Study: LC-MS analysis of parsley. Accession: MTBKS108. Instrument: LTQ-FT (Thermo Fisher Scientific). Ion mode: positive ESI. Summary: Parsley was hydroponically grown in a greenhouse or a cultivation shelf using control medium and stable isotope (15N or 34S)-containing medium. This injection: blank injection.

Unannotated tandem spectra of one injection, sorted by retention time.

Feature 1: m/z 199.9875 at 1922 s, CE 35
158.864 999

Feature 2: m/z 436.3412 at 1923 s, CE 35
418.730 36
418.012 43
391.183 999
390.473 92
279.021 44
148.912 58

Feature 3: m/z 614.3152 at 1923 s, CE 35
596.812 999
595.846 563
589.898 191
578.798 137
573.677 478
570.943 820
570.046 380
568.046 715
549.892 172
541.926 83
525.390 381
502.195 619
494.474 118
491.940 253
485.520 216
300.829 86

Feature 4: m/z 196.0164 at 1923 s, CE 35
179.010 42
178.141 78
177.152 38
172.890 30
163.110 32
154.963 520
152.026 45
139.134 87
138.047 999
133.139 46

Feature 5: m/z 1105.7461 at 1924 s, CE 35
1029.674 999
1018.892 135

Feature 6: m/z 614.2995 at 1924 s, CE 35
599.141 161
597.533 837
596.738 840
595.892 999
585.125 235
570.038 87
540.024 137
267.959 497

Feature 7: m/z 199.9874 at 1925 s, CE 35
158.960 999

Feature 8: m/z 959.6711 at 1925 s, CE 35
952.475 454
943.820 396
920.544 454
914.905 999
894.827 165
886.763 245
863.780 361
861.833 193
839.522 665
827.379 488
703.051 233

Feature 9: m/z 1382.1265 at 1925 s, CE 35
1382.114 460
1338.339 999

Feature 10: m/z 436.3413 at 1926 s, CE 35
418.292 40
408.422 46
390.967 999
149.054 41

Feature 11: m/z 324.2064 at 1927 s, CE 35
268.171 999
212.043 34

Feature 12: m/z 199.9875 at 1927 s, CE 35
158.886 999

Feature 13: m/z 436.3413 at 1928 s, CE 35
394.953 48
391.001 999

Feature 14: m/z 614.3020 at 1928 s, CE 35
595.850 999
592.404 491
591.039 271
585.849 503
577.714 511
576.126 685
572.961 875
570.617 272
569.490 345
544.515 83
540.710 220
525.417 470
385.236 460
291.083 190

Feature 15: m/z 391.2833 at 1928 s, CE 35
375.228 136
374.169 215
361.941 133
351.972 94
351.125 132
346.904 91
345.985 59
334.333 34
305.029 38
287.028 108
280.107 304
279.110 238
262.180 66
261.113 72
260.188 51
250.031 45
167.985 126
167.036 466
149.843 634
148.964 999

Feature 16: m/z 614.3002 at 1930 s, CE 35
603.442 32
596.098 999
587.962 41
585.193 109
577.800 150
567.993 237
550.527 92
527.708 40
521.927 120
509.893 176
485.294 84
449.988 66
424.313 145
345.369 37
265.177 188

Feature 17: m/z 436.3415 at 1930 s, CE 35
428.081 70
419.727 58
419.030 101
413.728 33
402.066 40
396.917 55
396.011 64
392.072 999
391.004 285
377.871 41
365.252 57
349.168 44
332.876 39
280.988 90
280.084 56
199.172 61

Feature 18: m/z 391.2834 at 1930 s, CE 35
385.735 54
375.071 152
373.850 315
371.651 146
355.953 86
351.035 61
350.433 109
339.042 43
300.996 62
292.142 91
279.972 191
279.081 180
261.777 102
255.229 42
243.164 60
168.007 44
166.966 283
150.031 784
148.965 999

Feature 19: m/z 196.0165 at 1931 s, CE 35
178.159 124
177.064 51
154.931 530
151.984 61
151.090 66
139.033 200
138.060 999
134.094 40
132.826 49
88.890 35

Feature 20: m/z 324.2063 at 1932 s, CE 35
268.180 999

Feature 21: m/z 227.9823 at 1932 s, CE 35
210.110 31
186.991 999

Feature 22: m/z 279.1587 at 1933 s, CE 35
260.975 232
252.206 42
243.254 107
237.934 138
237.149 128
219.249 34
204.896 999
200.944 49
189.106 35
166.982 360
149.059 433

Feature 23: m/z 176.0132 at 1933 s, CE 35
157.906 999
147.890 200
144.065 57
135.021 879

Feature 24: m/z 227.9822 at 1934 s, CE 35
186.967 999

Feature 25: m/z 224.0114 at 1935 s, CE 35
208.009 94
207.161 281
206.134 96
205.139 48
200.900 127
182.857 999
153.028 132

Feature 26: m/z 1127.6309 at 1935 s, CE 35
1109.987 895
1001.460 999
656.075 929

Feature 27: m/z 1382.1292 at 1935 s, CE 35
1355.930 327
1346.347 999
1322.749 255

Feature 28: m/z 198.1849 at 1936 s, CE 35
181.210 58
180.093 312
163.193 241
157.029 544
142.051 46
139.088 81
138.122 77
137.055 41
128.110 239
125.153 150
121.041 471
114.035 266
111.123 296
109.039 184
106.968 641
100.113 296
96.939 925
95.042 552
92.963 466
86.007 149
85.041 77
83.003 999
80.976 510
78.949 191
72.090 218
70.990 115
69.038 481
67.010 155

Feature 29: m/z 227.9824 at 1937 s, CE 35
186.915 999

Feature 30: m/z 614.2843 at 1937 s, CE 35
611.910 152
599.699 508
598.730 105
597.442 470
595.936 999
572.338 125
569.432 43
568.386 204
541.245 66
533.849 125
532.793 152
528.839 130
525.658 60
516.303 102
508.162 61
